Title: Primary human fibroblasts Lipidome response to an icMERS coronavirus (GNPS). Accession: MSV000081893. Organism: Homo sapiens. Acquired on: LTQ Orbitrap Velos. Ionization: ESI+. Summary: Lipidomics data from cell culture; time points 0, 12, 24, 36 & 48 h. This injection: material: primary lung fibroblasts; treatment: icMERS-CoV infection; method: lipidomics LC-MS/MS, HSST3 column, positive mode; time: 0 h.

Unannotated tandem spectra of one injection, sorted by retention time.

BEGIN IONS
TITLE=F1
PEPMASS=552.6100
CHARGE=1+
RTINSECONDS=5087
536.4540 7
535.6318 67
534.6948 100
496.3169 20
495.2651 6
494.3407 7
492.4991 7
313.2536 12
296.3539 53
END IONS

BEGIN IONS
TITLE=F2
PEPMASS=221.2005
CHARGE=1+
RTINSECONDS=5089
204.1803 12
203.1091 100
179.1675 13
175.1945 12
165.0832 22
163.1375 15
161.0515 15
151.1952 12
118.1144 13
104.1025 11
END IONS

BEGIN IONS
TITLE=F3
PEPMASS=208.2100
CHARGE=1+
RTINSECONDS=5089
206.1902 67
166.1584 100
END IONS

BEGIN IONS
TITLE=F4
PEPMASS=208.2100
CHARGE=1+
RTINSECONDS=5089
191.1284 87
190.1110 100
167.1171 13
166.1302 35
165.0392 11
152.1387 11
151.1558 11
135.0398 9
132.1046 10
109.0326 10
END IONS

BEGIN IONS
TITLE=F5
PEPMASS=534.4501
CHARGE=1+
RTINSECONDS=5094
517.4587 58
516.5646 100
499.4490 15
498.5828 13
476.3953 35
475.5272 14
474.5643 52
471.2268 14
385.2242 30
347.2879 13
END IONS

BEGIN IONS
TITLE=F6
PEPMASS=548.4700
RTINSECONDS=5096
531.5742 100
530.5663 79
490.4572 10
489.3640 20
488.4924 15
475.4994 60
474.8456 7
471.4172 12
463.4235 10
362.3192 9
END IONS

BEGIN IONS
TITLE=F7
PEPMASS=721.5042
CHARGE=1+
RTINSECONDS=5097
705.5643 39
704.5554 85
703.5632 100
702.7809 24
685.9397 35
663.4988 29
662.6351 31
661.6090 79
636.8190 31
595.3860 41
END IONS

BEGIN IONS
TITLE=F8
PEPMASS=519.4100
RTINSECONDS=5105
510.7867 10
503.1985 15
502.3190 20
501.4706 100
483.4908 9
475.7282 11
461.2369 15
460.2338 10
459.2792 34
281.1563 18
END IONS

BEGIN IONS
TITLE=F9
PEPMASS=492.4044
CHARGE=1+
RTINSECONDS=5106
484.2030 8
475.3774 41
474.4161 100
456.5606 9
447.3347 96
434.2385 10
433.2721 15
432.3172 16
404.3159 9
343.1503 21
END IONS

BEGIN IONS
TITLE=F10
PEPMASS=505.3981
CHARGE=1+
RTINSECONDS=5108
496.9895 32
488.5064 27
487.4404 100
469.3683 12
447.4041 23
446.2199 14
445.2854 23
420.5030 11
417.0611 19
283.0188 14
END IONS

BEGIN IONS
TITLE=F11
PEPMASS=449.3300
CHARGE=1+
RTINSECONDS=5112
432.8475 27
431.4877 100
309.1895 29
308.2861 23
291.1637 68
290.1989 74
289.1458 33
143.1365 23
142.1386 38
141.1858 64
END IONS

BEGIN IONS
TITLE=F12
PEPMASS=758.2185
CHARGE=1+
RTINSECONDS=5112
359.0269 69
355.0685 26
344.9752 32
341.0163 43
299.0606 94
281.0501 72
225.0419 42
221.0835 46
184.0726 100
149.0443 96
END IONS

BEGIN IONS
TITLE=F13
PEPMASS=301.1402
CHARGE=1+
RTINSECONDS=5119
292.8691 13
284.1772 30
283.2415 100
265.2220 12
255.2823 18
245.1995 25
242.0971 13
241.2151 29
213.1930 14
137.0651 15
END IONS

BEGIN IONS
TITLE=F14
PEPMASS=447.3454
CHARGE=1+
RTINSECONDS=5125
431.1101 5
307.1765 35
289.0570 100
149.0368 6
141.1029 68
99.0844 17
85.0850 21
END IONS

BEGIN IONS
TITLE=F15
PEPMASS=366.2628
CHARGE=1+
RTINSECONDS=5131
349.3096 57
348.3643 100
338.4171 19
324.3006 10
309.2768 21
308.3595 17
307.2103 24
306.1820 28
286.3275 9
239.2183 14
END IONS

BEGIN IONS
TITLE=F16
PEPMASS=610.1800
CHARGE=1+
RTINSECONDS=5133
591.6616 8
415.0349 9
400.9836 11
355.0689 100
299.0607 19
285.0088 27
281.0504 13
239.0942 14
221.0837 27
149.0444 16
END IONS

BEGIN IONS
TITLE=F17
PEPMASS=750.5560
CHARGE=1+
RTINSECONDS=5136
733.7991 26
732.7504 100
715.6669 20
714.9150 20
692.5358 20
690.6437 39
663.5730 13
494.4893 13
390.3790 17
364.3640 31
END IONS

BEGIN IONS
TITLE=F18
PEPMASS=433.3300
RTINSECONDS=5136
210.9493 28
208.9524 20
98.9839 100
END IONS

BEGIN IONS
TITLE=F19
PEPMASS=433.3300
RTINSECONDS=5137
416.2543 28
415.2786 27
322.9228 78
320.8698 100
293.1807 17
289.1246 47
275.0875 36
148.9977 16
141.1218 27
127.1446 29
END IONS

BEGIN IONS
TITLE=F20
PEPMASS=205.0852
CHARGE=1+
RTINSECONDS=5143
188.1855 27
187.1960 76
177.2261 14
164.0407 27
163.1616 54
159.1751 21
149.1760 100
147.1462 33
130.9285 13
97.0212 11
END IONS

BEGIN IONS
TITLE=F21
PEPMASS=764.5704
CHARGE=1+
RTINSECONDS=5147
747.5825 76
746.6033 100
706.6450 23
705.7312 30
704.6760 21
690.6221 14
679.4108 33
623.7219 30
580.4893 16
465.3875 23
END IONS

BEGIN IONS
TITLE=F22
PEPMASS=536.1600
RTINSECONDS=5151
503.1062 10
476.8690 16
415.0353 58
359.0275 15
344.9756 12
299.0609 100
281.0504 66
221.0838 11
167.0550 10
149.0445 44
END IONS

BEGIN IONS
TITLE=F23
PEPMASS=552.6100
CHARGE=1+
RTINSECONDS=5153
535.6746 59
534.6738 100
496.4001 14
492.3719 6
313.2020 16
END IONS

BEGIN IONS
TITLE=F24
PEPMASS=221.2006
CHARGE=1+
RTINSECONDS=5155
204.1895 11
203.1184 100
193.1133 16
185.0713 7
179.1498 40
178.1526 8
165.1745 19
161.9977 6
161.1232 37
104.1166 16
END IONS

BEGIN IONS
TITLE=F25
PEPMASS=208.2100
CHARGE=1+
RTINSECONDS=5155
166.1584 100
END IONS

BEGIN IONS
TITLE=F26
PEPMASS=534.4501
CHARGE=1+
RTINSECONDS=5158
492.8815 23
475.8695 19
474.8712 100
445.8498 16
420.7540 14
415.8588 41
385.1765 55
347.9189 25
322.9141 16
106.8755 17
END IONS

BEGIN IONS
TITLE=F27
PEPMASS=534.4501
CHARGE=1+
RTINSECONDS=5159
517.3830 73
516.4776 100
498.9415 14
476.3533 14
475.4674 12
474.4610 41
449.3258 7
416.2013 6
385.2191 22
295.2421 9
END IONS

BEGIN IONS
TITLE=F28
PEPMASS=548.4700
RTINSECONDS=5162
539.1752 11
531.4346 100
530.4596 87
513.4432 24
490.3157 11
489.3045 37
488.1077 18
475.3753 72
471.3918 16
463.3350 11
END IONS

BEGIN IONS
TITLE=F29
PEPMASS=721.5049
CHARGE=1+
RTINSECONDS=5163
705.5516 28
704.6262 59
703.7373 100
702.9279 44
685.6268 46
663.6588 36
661.3090 59
647.3234 24
606.7965 43
595.4676 31
END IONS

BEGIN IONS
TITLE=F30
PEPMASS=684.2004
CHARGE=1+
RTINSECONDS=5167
552.6057 61
429.0872 35
359.0271 100
355.0685 61
341.0163 60
285.0086 21
239.0937 19
225.0420 27
221.0836 32
149.0443 33
END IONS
